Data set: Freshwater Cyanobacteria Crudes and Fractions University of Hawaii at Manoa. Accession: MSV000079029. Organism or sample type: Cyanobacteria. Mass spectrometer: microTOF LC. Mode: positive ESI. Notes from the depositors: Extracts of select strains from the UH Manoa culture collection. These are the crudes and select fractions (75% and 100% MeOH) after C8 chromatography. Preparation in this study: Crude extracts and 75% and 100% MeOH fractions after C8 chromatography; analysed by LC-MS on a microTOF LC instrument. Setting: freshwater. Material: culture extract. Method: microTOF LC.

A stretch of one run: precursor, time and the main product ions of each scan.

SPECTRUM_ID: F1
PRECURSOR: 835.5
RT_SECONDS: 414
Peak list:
* 835.5	100
* 369.2	56
* 313.3	40
* 387.2	32
* 505.2	29
* 833.5	28
* 579.2	26
* 351.2	24
* 370.2	17
* 425.2	17
* 589.5	15
* 832.4	14
* 333.2	13
* 523.2	12
* 233.2	11
* 322.6	11
* 448.1	11
* 804.5	11
* 833.1	11
* 313.0	11
* 353.0	10
* 428.3	10
* 497.3	10
* 614.6	10
* 658.5	10
* 510.7	10
* 604.4	10
* 681.5	10
* 734.7	10
* 271.1	9
* 393.3	9
* 404.5	9
* 500.8	9
* 537.8	9
* 592.3	9
* 654.5	9

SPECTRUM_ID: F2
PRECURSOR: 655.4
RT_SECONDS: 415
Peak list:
* 655.4	100
* 497.3	21
* 498.3	8
* 399.2	6
* 313.3	4
* 314.3	4
* 259.1	4
* 226.0	3
* 421.7	3
* 587.8	3
* 325.0	3
* 387.7	3
* 524.8	3
* 534.3	3
* 639.9	3
* 591.6	3
* 357.7	3
* 351.1	3
* 402.2	3
* 370.1	2
* 482.2	2
* 490.3	2
* 475.3	2
* 651.9	2
* 195.0	2
* 431.1	2
* 651.4	2
* 653.8	2
* 655.8	2
* 424.8	2
* 476.3	2
* 582.9	2
* 305.1	2
* 439.1	2
* 452.7	2
* 568.6	2

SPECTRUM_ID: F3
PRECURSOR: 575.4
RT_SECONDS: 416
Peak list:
* 575.4	100
* 377.0	12
* 275.5	11
* 357.4	11
* 351.7	11
* 516.4	11
* 209.2	10
* 305.3	10
* 433.8	10
* 528.9	10
* 563.8	10
* 233.0	9
* 324.2	9
* 395.9	9
* 519.7	9
* 437.6	9
* 523.2	9
* 191.1	9
* 428.3	9
* 551.0	9
* 261.1	9
* 301.0	9
* 488.3	9
* 310.3	8
* 369.0	8
* 402.2	8
* 429.3	8
* 522.8	8
* 430.4	8
* 537.7	8
* 548.8	8
* 400.6	8
* 436.6	8
* 504.3	8
* 514.2	8
* 239.2	7

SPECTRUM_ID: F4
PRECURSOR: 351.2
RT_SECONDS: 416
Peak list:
* 245.1	100
* 227.1	88
* 209.1	42
* 313.3	29
* 263.1	25
* 171.0	13
* 246.1	13
* 165.0	10
* 314.3	8
* 228.1	8
* 293.1	6
* 191.0	6
* 266.7	6
* 239.2	6
* 243.1	6
* 201.1	6
* 288.2	6
* 229.1	6
* 183.0	5
* 232.6	5
* 288.5	5
* 249.1	5
* 262.9	5
* 224.1	5
* 289.1	4
* 296.2	4
* 301.1	4
* 266.9	4
* 225.1	4
* 240.9	4
* 294.1	4
* 279.2	4
* 311.1	4
* 329.9	4
* 319.1	4
* 320.9	4

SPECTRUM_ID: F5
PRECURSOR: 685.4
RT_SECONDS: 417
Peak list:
* 685.4	100
* 497.3	13
* 429.2	5
* 498.3	3
* 313.3	3
* 445.2	2
* 430.2	1
* 475.3	1
* 463.2	1
* 683.4	1
* 523.4	1
* 239.2	1
* 314.3	1
* 245.1	1
* 257.2	1
* 211.1	1
* 464.2	1
* 285.1	1
* 583.4	1

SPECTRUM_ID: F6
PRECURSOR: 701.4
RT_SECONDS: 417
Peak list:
* 701.4	100
* 445.2	31
* 463.2	11
* 275.0	11
* 227.1	10
* 245.1	7
* 446.2	6
* 699.5	6
* 313.3	6
* 325.1	6
* 538.0	6
* 237.1	6
* 376.3	5
* 550.8	5
* 314.0	5
* 370.2	5
* 148.9	5
* 405.2	5
* 447.1	5
* 523.3	4
* 150.1	4
* 353.2	4
* 685.4	4
* 389.1	4
* 437.0	4
* 513.3	4
* 263.1	4
* 277.1	4
* 335.2	4
* 424.2	4
* 527.4	4
* 595.1	4
* 666.1	4
* 299.1	4
* 427.1	4
* 612.1	4

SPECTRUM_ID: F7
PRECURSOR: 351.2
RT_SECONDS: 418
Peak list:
* 227.1	100
* 245.1	71
* 209.1	69
* 263.1	39
* 313.3	29
* 246.1	15
* 314.3	10
* 197.0	9
* 272.2	9
* 341.3	9
* 214.1	9
* 191.0	8
* 279.2	8
* 293.1	8
* 232.1	7
* 179.0	7
* 266.6	7
* 171.0	7
* 239.2	7
* 262.1	7
* 265.9	7
* 153.0	7
* 264.1	7
* 270.5	7
* 283.1	7
* 293.9	6
* 243.1	6
* 306.9	6
* 249.1	6
* 299.9	6
* 183.0	5
* 190.0	5
* 201.1	5
* 270.9	5
* 279.7	5
* 301.1	5

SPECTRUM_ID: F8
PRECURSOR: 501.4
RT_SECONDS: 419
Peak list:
* 313.3	100
* 501.4	39
* 483.4	33
* 202.6	32
* 420.2	31
* 476.0	27
* 499.7	25
* 165.1	23
* 453.1	23
* 467.8	23
* 245.9	23
* 284.1	23
* 241.1	22
* 422.8	22
* 393.4	21
* 254.2	20
* 379.7	20
* 381.1	20
* 382.8	20
* 290.1	20
* 330.1	20
* 280.1	19
* 336.1	19
* 351.7	19
* 451.9	19
* 458.3	19
* 496.9	19
* 499.3	19
* 212.6	18
* 253.1	18
* 338.2	18
* 308.1	18
* 318.9	17
* 343.2	17
* 399.8	17
* 455.4	17

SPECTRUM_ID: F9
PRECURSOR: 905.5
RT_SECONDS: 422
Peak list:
* 905.5	100
* 577.3	33
* 283.0	33
* 649.2	27
* 313.3	26
* 903.5	25
* 578.2	22
* 679.5	19
* 387.2	17
* 835.9	16
* 805.4	16
* 301.0	16
* 687.0	16
* 265.0	15
* 351.2	15
* 385.2	15
* 630.3	15
* 678.5	15
* 682.5	14
* 369.0	14
* 699.4	14
* 901.5	14
* 347.2	13
* 507.4	13
* 661.5	13
* 749.4	13
* 698.1	12
* 350.2	12
* 576.4	12
* 437.6	12
* 543.1	12
* 701.1	12
* 445.2	11
* 606.7	11
* 167.0	11
* 386.1	11

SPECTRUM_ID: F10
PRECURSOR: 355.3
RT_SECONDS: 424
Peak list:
* 355.3	100
* 320.9	13
* 275.9	11
* 289.9	11
* 349.2	11
* 231.0	10
* 291.5	9
* 261.1	9
* 290.9	8
* 226.9	7
* 253.1	7
* 341.3	7
* 239.1	6
* 276.2	6
* 338.1	6
* 211.1	6
* 308.9	6
* 167.6	5
* 343.2	5
* 320.1	5
* 315.2	5
* 229.1	5
* 343.0	5
* 227.1	4
* 297.9	4
* 352.2	4
* 283.0	4
* 353.5	4
* 257.2	3
* 259.0	3
* 312.9	3
* 314.9	3
* 215.2	3
* 178.9	3
* 284.5	3
* 285.1	3

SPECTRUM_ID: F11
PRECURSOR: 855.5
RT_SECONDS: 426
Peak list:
* 629.5	100
* 855.5	91
* 630.5	80
* 853.5	59
* 313.3	49
* 788.2	43
* 634.9	41
* 384.1	36
* 728.1	36
* 762.7	36
* 710.6	34
* 367.2	33
* 790.0	33
* 403.2	32
* 505.2	32
* 507.3	32
* 331.2	31
* 599.2	31
* 259.1	30
* 368.2	30
* 396.3	30
* 643.7	30
* 665.6	30
* 770.3	30
* 418.2	29
* 420.2	29
* 421.1	29
* 451.1	29
* 472.2	29
* 631.5	29
* 627.5	28
* 725.2	28
* 552.8	27
* 637.9	27
* 682.4	27
* 737.4	27

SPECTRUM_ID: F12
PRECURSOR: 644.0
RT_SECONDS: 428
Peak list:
* 644.0	100
* 567.6	34
* 491.9	32
* 468.4	30
* 208.0	29
* 331.2	29
* 432.2	27
* 516.9	26
* 643.7	26
* 354.1	26
* 580.2	26
* 576.8	25
* 624.1	24
* 397.1	23
* 503.1	23
* 553.2	22
* 559.2	22
* 574.2	22
* 356.2	21
* 565.8	21
* 340.2	21
* 351.3	21
* 354.2	21
* 553.8	21
* 210.1	20
* 392.1	20
* 452.1	20
* 545.5	20
* 627.4	20
* 287.6	19
* 308.3	19
* 365.3	19
* 511.3	19
* 513.4	19
* 587.2	19
* 414.2	19

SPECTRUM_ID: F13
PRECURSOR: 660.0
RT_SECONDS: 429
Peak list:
* 657.4	100
* 658.4	50
* 660.1	40
* 402.1	34
* 431.2	34
* 431.8	32
* 478.4	32
* 443.3	31
* 591.1	31
* 497.3	29
* 562.9	29
* 610.2	27
* 317.1	26
* 501.7	26
* 517.3	26
* 657.0	26
* 392.2	25
* 434.7	25
* 474.9	25
* 567.9	25
* 657.2	24
* 599.4	23
* 295.2	22
* 302.1	22
* 618.2	22
* 494.0	22
* 536.1	22
* 647.6	22
* 354.2	21
* 427.3	21
* 468.8	21
* 584.4	21
* 330.0	20
* 476.7	20
* 657.7	20
* 195.0	19

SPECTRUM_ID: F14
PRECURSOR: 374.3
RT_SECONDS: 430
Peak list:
* 374.3	100
* 317.2	19
* 330.9	12
* 307.5	11
* 335.2	9
* 317.9	9
* 245.9	8
* 374.2	8
* 273.1	7
* 300.5	7
* 308.9	7
* 374.0	6
* 312.9	6
* 316.8	6
* 254.9	6
* 290.9	6
* 364.0	6
* 331.1	6
* 193.0	5
* 267.9	5
* 268.5	5
* 308.5	5
* 250.9	5
* 297.5	5
* 371.2	5
* 202.2	5
* 256.9	5
* 237.0	4
* 296.9	4
* 313.2	4
* 348.2	4
* 281.5	4
* 316.0	4
* 307.2	4
* 327.7	4
* 241.1	4

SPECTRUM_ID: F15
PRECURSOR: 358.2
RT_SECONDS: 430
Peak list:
* 317.2	100
* 318.2	79
* 259.1	65
* 355.3	56
* 335.2	52
* 358.4	48
* 241.1	46
* 356.3	46
* 321.1	28
* 235.9	27
* 268.3	26
* 250.4	25
* 242.2	25
* 302.9	25
* 245.9	23
* 277.1	23
* 345.2	23
* 236.9	22
* 236.4	20
* 223.1	19
* 242.1	19
* 313.3	19
* 287.2	18
* 310.2	18
* 240.3	17
* 240.9	17
* 282.9	17
* 297.1	17
* 330.0	17
* 336.2	17
* 193.1	16
* 207.0	16
* 322.9	16
* 262.8	15
* 217.0	14
* 353.9	14

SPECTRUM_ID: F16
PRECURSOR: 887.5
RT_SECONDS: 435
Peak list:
* 887.5	100
* 885.5	59
* 577.2	49
* 663.5	33
* 871.5	32
* 853.5	31
* 283.0	27
* 873.5	27
* 313.3	27
* 625.5	27
* 643.5	26
* 774.7	26
* 659.5	24
* 883.6	23
* 347.2	22
* 668.0	22
* 884.1	22
* 646.5	22
* 724.6	22
* 801.4	22
* 884.6	22
* 425.3	21
* 349.2	20
* 494.7	20
* 269.1	19
* 365.2	19
* 597.2	19
* 246.9	18
* 305.1	18
* 500.3	18
* 637.6	18
* 733.4	18
* 811.6	18
* 357.0	18
* 494.3	18
* 662.5	18

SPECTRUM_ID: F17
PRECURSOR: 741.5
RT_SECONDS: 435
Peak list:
* 551.4	100
* 552.4	40
* 491.4	23
* 741.5	23
* 492.4	8
* 553.5	7
* 739.1	7
* 361.4	7
* 380.8	6
* 280.3	6
* 458.8	6
* 544.1	6
* 739.5	6
* 465.2	5
* 395.8	5
* 479.7	5
* 397.1	5
* 505.8	5
* 573.5	5
* 579.2	5
* 625.3	5
* 292.2	5
* 623.2	5
* 739.3	5
* 195.0	5
* 229.1	5
* 265.0	5
* 342.9	5
* 382.5	5
* 401.9	5
* 452.2	5
* 480.4	5
* 510.0	5
* 515.2	5
* 623.8	5
* 737.4	5

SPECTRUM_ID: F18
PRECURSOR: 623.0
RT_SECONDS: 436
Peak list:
* 623.1	100
* 540.0	85
* 476.0	60
* 478.0	47
* 558.0	46
* 456.0	30
* 274.9	28
* 414.0	27
* 394.0	27
* 228.9	22
* 292.9	22
* 271.0	20
* 313.3	19
* 245.9	19
* 353.0	18
* 416.0	18
* 290.9	18
* 427.7	17
* 477.0	16
* 621.4	15
* 555.3	15
* 541.0	15
* 245.6	14
* 371.0	14
* 623.4	14
* 380.9	14
* 491.0	14
* 289.9	13
* 479.0	13
* 536.0	13
* 623.2	13
* 396.0	13
* 389.3	12
* 620.8	12
* 249.0	12
* 273.9	12

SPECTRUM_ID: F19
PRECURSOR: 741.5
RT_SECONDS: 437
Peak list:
* 551.4	100
* 741.5	76
* 552.4	69
* 491.4	50
* 553.5	23
* 443.2	16
* 427.3	16
* 390.2	15
* 331.0	15
* 407.2	15
* 506.3	13
* 608.1	13
* 510.1	13
* 561.9	13
* 589.5	13
* 695.4	13
* 600.4	13
* 573.5	12
* 712.4	12
* 721.0	12
* 543.0	12
* 580.3	12
* 739.8	11
* 330.4	11
* 504.1	11
* 624.2	11
* 269.0	11
* 353.1	11
* 363.2	11
* 397.3	10
* 489.8	10
* 579.3	10
* 584.3	10
* 677.1	10
* 259.2	10
* 279.0	10

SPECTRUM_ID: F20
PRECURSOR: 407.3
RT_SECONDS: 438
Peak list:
* 407.3	100
* 304.3	23
* 342.1	23
* 237.9	22
* 224.6	20
* 281.2	18
* 289.8	18
* 190.0	16
* 372.3	16
* 291.1	15
* 292.6	15
* 297.2	15
* 274.1	15
* 404.2	15
* 257.1	14
* 273.1	14
* 295.2	14
* 388.2	14
* 345.0	13
* 326.0	13
* 378.1	13
* 380.8	13
* 209.0	12
* 307.2	12
* 405.2	12
* 248.1	11
* 326.2	11
* 211.0	11
* 349.2	11
* 366.0	11
* 336.2	10
* 353.2	10
* 213.9	10
* 369.2	10
* 314.9	9
* 277.1	9

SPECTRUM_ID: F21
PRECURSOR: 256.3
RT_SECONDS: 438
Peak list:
* 256.3	100
* 198.9	11
* 253.0	10
* 102.5	6
* 216.9	6
* 198.4	3
* 234.7	3
* 255.9	3
* 256.4	3
* 256.6	3
* 199.0	2

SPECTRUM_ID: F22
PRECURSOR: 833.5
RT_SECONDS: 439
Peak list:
* 313.3	100
* 351.3	73
* 277.2	35
* 833.5	28
* 590.5	26
* 587.5	24
* 349.2	21
* 592.5	20
* 271.1	20
* 298.6	19
* 351.0	19
* 589.5	18
* 723.5	18
* 330.0	16
* 603.3	16
* 547.0	16
* 335.3	15
* 412.8	15
* 255.0	15
* 592.8	15
* 642.2	15
* 691.9	15
* 387.2	14
* 589.0	14
* 662.5	14
* 687.1	14
* 267.1	14
* 369.2	14
* 789.5	14
* 247.2	13
* 418.3	13
* 443.4	13
* 577.3	13
* 810.5	13
* 829.4	13
* 239.2	13

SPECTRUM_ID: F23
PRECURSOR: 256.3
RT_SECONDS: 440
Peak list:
* 256.3	100
* 216.9	25
* 251.1	17
* 198.9	16
* 237.1	14
* 248.9	13
* 206.0	10
* 253.0	10
* 228.0	6
* 249.6	6
* 167.8	5
* 227.5	4
* 238.7	4

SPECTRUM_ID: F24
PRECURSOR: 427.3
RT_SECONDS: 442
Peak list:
* 427.3	100
* 315.1	18
* 258.1	6
* 301.2	5
* 303.8	5
* 259.7	5
* 381.2	5
* 204.4	4
* 293.2	4
* 310.7	4
* 351.1	4
* 330.2	4
* 167.1	4
* 243.9	4
* 243.1	4
* 261.2	4
* 253.1	4
* 279.1	4
* 316.1	4
* 321.1	4
* 349.2	4
* 425.3	4
* 260.9	3
* 345.2	3
* 417.0	3
* 319.0	3
* 355.2	3
* 288.8	3
* 400.9	3
* 223.1	3
* 337.2	3
* 249.0	3
* 306.2	3
* 341.2	3
* 362.2	3
* 277.0	3

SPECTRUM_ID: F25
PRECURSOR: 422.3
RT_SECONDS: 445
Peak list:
* 419.3	100
* 369.2	95
* 269.1	85
* 387.2	70
* 420.3	66
* 351.2	50
* 251.1	47
* 247.1	44
* 211.1	37
* 422.3	37
* 389.2	35
* 267.2	33
* 290.2	30
* 370.2	29
* 307.2	28
* 206.1	27
* 265.4	26
* 294.7	26
* 383.2	26
* 390.8	26
* 313.3	25
* 269.9	24
* 276.1	24
* 331.2	24
* 349.2	24
* 305.1	23
* 266.6	22
* 287.1	22
* 314.3	22
* 327.2	22
* 346.2	21
* 218.1	20
* 284.9	20
* 295.2	20
* 257.3	19
* 249.2	19

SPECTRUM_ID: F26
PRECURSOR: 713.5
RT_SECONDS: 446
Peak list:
* 713.5	100
* 711.4	35
* 497.3	29
* 713.8	29
* 457.2	20
* 458.2	20
* 565.8	16
* 313.3	15
* 237.1	14
* 352.2	14
* 434.1	13
* 608.1	13
* 256.2	13
* 435.3	13
* 549.0	13
* 273.2	13
* 380.2	13
* 419.1	13
* 698.1	13
* 601.5	12
* 482.7	11
* 498.3	11
* 671.4	11
* 336.2	11
* 377.1	11
* 448.1	11
* 459.2	11
* 596.7	11
* 709.4	11
* 260.9	10
* 325.2	10
* 670.1	10
* 549.4	10
* 281.1	9
* 455.2	9
* 572.1	9

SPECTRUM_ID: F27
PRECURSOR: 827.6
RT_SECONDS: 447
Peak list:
* 827.6	100
* 825.5	41
* 313.3	14
* 497.3	13
* 824.5	10
* 498.3	8
* 341.2	7
* 571.3	7
* 782.5	6
* 569.1	5
* 601.5	5
* 742.8	5
* 421.3	5
* 498.1	5
* 722.2	5
* 306.0	4
* 578.8	4
* 426.4	4
* 551.9	4
* 571.7	4
* 765.4	4
* 194.9	4
* 263.1	4
* 318.2	4
* 353.2	4
* 563.3	4
* 185.0	4
* 273.2	4
* 397.2	4
* 636.5	4
* 352.2	4
* 478.3	4
* 766.5	4
* 812.7	4
* 393.2	4
* 413.1	4

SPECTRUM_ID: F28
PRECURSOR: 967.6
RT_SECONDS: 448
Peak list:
* 967.6	100
* 895.5	33
* 365.2	24
* 261.1	20
* 963.6	20
* 594.7	18
* 657.2	18
* 849.7	18
* 576.8	17
* 873.5	17
* 965.5	16
* 281.0	15
* 967.8	15
* 458.1	15
* 479.1	15
* 486.7	15
* 856.4	15
* 354.2	14
* 397.2	14
* 610.6	14
* 710.0	14
* 395.1	14
* 419.2	14
* 475.3	14
* 510.5	14
* 545.1	14
* 918.5	13
* 209.1	13
* 351.2	13
* 435.2	13
* 461.3	13
* 553.3	13
* 781.1	13
* 383.2	12
* 557.1	12
* 600.3	12

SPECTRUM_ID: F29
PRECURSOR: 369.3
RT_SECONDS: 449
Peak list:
* 369.3	100
* 324.3	25
* 190.6	21
* 277.9	19
* 236.1	17
* 331.2	15
* 289.5	14
* 240.2	13
* 300.9	13
* 313.2	12
* 281.2	12
* 320.9	12
* 338.6	11
* 202.0	10
* 229.9	10
* 255.1	10
* 225.1	9
* 256.2	9
* 314.9	9
* 369.2	9
* 270.5	9
* 310.5	9
* 321.2	9
* 336.2	9
* 354.9	9
* 369.4	9
* 233.4	8
* 283.1	8
* 288.5	8
* 367.2	8
* 311.1	7
* 347.0	7
* 366.4	7
* 117.5	7
* 327.3	7
* 332.1	6

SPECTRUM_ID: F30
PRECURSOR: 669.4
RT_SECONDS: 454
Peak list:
* 669.4	100
* 497.3	16
* 413.2	8
* 498.3	5
* 622.0	5
* 454.8	4
* 229.9	4
* 313.3	3
* 389.3	3
* 609.3	3
* 666.4	3
* 376.1	3
* 314.3	3
* 380.6	3
* 454.2	3
* 377.1	3
* 507.4	3
* 610.7	3
* 329.2	3
* 391.2	3
* 475.4	3
* 521.0	3
* 537.7	3
* 203.1	2
* 471.8	2
* 500.8	2
* 559.8	2
* 327.2	2
* 518.3	2
* 669.2	2
* 146.0	2
* 269.1	2
* 333.2	2
* 247.0	2
* 321.6	2
* 446.8	2

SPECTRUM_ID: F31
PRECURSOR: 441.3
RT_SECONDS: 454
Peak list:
* 441.3	100
* 337.2	29
* 439.3	27
* 319.2	21
* 428.2	20
* 181.0	18
* 401.3	18
* 267.2	17
* 371.2	17
* 338.3	17
* 438.4	17
* 366.1	16
* 276.1	15
* 439.2	15
* 306.2	15
* 381.3	14
* 374.3	13
* 311.2	13
* 320.2	13
* 209.1	11
* 298.9	11
* 396.2	11
* 360.3	11
* 374.2	11
* 315.2	9
* 422.8	9
* 438.3	9
* 415.2	9
* 239.1	8
* 408.0	8
* 241.0	7
* 326.7	7
* 320.4	5
* 340.2	5
* 341.1	5
* 382.7	5

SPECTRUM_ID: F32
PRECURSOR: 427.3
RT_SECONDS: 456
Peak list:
* 425.3	100
* 427.3	11
* 301.1	8
* 196.9	3
* 251.1	3
* 369.4	2
* 403.6	2
* 347.2	2
* 371.2	2
* 378.7	2
* 185.9	2
* 320.2	2
* 343.2	2
* 279.2	2
* 316.8	2
* 323.1	2
* 385.2	2
* 333.2	2
* 257.1	2
* 283.1	2
* 297.2	2
* 422.1	2
* 191.5	2
* 369.2	2
* 163.2	2
* 339.2	2
* 290.2	2
* 293.2	2
* 302.2	2
* 315.2	2
* 194.0	2
* 314.2	2
* 424.8	2
* 163.0	1
* 245.2	1
* 254.1	1

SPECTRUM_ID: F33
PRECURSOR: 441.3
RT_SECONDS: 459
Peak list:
* 441.3	100
* 281.5	23
* 343.8	21
* 172.0	19
* 255.2	19
* 268.2	18
* 235.1	18
* 203.6	15
* 284.4	15
* 326.4	15
* 337.2	15
* 363.3	14
* 397.4	13
* 401.2	13
* 194.1	13
* 366.3	13
* 319.2	12
* 240.9	12
* 247.1	12
* 291.8	11
* 362.9	11
* 236.1	10
* 309.2	10
* 380.2	10
* 362.3	9
* 423.2	9
* 257.3	9
* 315.2	8
* 298.9	7
* 316.1	6
* 287.3	5
* 345.1	5
* 404.7	5
* 441.0	5
* 279.8	5
* 348.2	5

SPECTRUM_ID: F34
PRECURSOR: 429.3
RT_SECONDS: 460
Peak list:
* 429.3	100
* 427.3	49
* 315.1	32
* 316.9	30
* 396.8	26
* 234.1	26
* 429.7	26
* 243.1	22
* 330.2	21
* 325.2	19
* 196.5	19
* 241.0	19
* 311.7	19
* 339.7	18
* 327.2	18
* 388.8	18
* 282.9	16
* 311.3	16
* 393.4	16
* 291.2	16
* 307.3	16
* 353.2	16
* 259.1	15
* 337.2	15
* 317.1	14
* 415.0	14
* 390.9	14
* 217.0	13
* 287.2	13
* 301.2	13
* 424.1	13
* 262.1	13
* 338.2	13
* 354.2	13
* 381.2	13
* 294.2	12

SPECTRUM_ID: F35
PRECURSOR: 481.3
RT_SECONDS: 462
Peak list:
* 481.3	100
* 441.3	28
* 442.3	10
* 354.2	8
* 321.1	8
* 268.6	8
* 283.3	7
* 267.0	7
* 373.3	7
* 355.0	7
* 355.9	7
* 201.1	7
* 473.7	6
* 310.6	6
* 212.1	6
* 290.1	6
* 387.9	6
* 209.1	5
* 432.4	5
* 423.1	5
* 464.4	5
* 306.2	5
* 417.3	5
* 451.1	5
* 478.3	4
* 386.9	4
* 416.4	4
* 433.4	4
* 270.2	4
* 284.2	4
* 479.3	4
* 242.2	4
* 458.2	4
* 481.6	3
* 209.2	3
* 481.1	3

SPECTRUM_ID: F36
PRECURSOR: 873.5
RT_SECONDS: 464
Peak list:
* 629.5	100
* 611.5	39
* 630.5	39
* 647.5	37
* 645.5	23
* 855.5	23
* 648.5	21
* 317.2	20
* 313.3	18
* 873.5	17
* 612.5	17
* 627.5	17
* 856.5	17
* 871.5	16
* 631.5	15
* 733.4	15
* 646.5	15
* 838.5	15
* 507.4	14
* 547.4	13
* 837.5	13
* 857.5	12
* 853.5	11
* 391.3	11
* 870.5	11
* 643.5	10
* 269.1	10
* 519.4	10
* 539.4	9
* 734.4	9
* 561.3	8
* 615.3	8
* 353.3	8
* 628.5	8
* 548.4	8
* 773.4	8

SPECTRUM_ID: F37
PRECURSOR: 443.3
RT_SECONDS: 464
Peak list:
* 441.3	100
* 443.3	20
* 425.7	12
* 418.2	11
* 400.3	10
* 365.2	9
* 387.3	9
* 273.1	8
* 305.2	8
* 407.3	7
* 69.0	7
* 293.2	7
* 301.1	7
* 371.1	6
* 293.7	6
* 313.3	6
* 337.2	6
* 400.9	6
* 300.9	5
* 315.2	5
* 441.7	5
* 377.2	4
* 384.0	4
* 253.1	3
* 443.2	3
* 206.8	3
* 306.7	3
* 342.8	3
* 439.1	3
* 321.8	3
* 327.9	3
* 388.7	3
* 420.0	3
* 441.1	3

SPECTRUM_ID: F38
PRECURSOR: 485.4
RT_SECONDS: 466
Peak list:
* 441.3	100
* 313.3	71
* 442.3	49
* 247.0	25
* 472.4	21
* 485.3	21
* 266.6	19
* 267.1	19
* 412.7	19
* 238.9	19
* 228.5	18
* 349.3	18
* 427.3	18
* 314.6	17
* 429.3	17
* 457.9	17
* 483.3	17
* 417.5	16
* 443.4	16
* 361.0	16
* 403.9	16
* 421.8	16
* 207.1	15
* 250.6	15
* 239.1	14
* 301.0	14
* 220.2	13
* 315.2	13
* 396.2	13
* 458.1	13
* 193.1	13
* 436.9	13
* 252.6	12
* 320.9	12
* 381.2	12
* 475.2	12

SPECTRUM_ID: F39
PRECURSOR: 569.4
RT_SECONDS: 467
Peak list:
* 569.4	100
* 539.4	16
* 465.3	13
* 177.1	13
* 567.4	10
* 507.4	7
* 437.1	6
* 535.4	6
* 244.1	6
* 368.9	6
* 509.3	6
* 322.9	6
* 467.3	6
* 540.4	6
* 305.8	5
* 315.1	5
* 261.3	5
* 347.0	5
* 347.2	5
* 395.3	5
* 349.2	5
* 277.1	5
* 254.6	5
* 418.7	5
* 434.8	5
* 224.0	4
* 293.4	4
* 300.1	4
* 300.9	4
* 317.2	4
* 567.7	4
* 417.7	4
* 447.2	4
* 508.3	4
* 408.2	4
* 419.0	4

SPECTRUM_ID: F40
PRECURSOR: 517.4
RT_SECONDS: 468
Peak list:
* 177.1	100
* 371.3	69
* 295.2	45
* 253.1	41
* 223.1	36
* 367.2	34
* 193.1	28
* 337.3	25
* 325.2	21
* 296.2	18
* 372.3	17
* 338.3	15
* 413.3	15
* 304.4	14
* 414.3	13
* 514.8	12
* 303.2	12
* 473.2	11
* 517.4	10
* 326.2	10
* 515.4	10
* 409.7	10
* 207.1	9
* 463.8	9
* 284.2	8
* 310.2	8
* 178.1	8
* 283.2	8
* 334.9	8
* 416.3	8
* 497.3	8
* 269.2	7
* 351.3	7
* 359.2	7
* 364.8	7
* 368.3	7
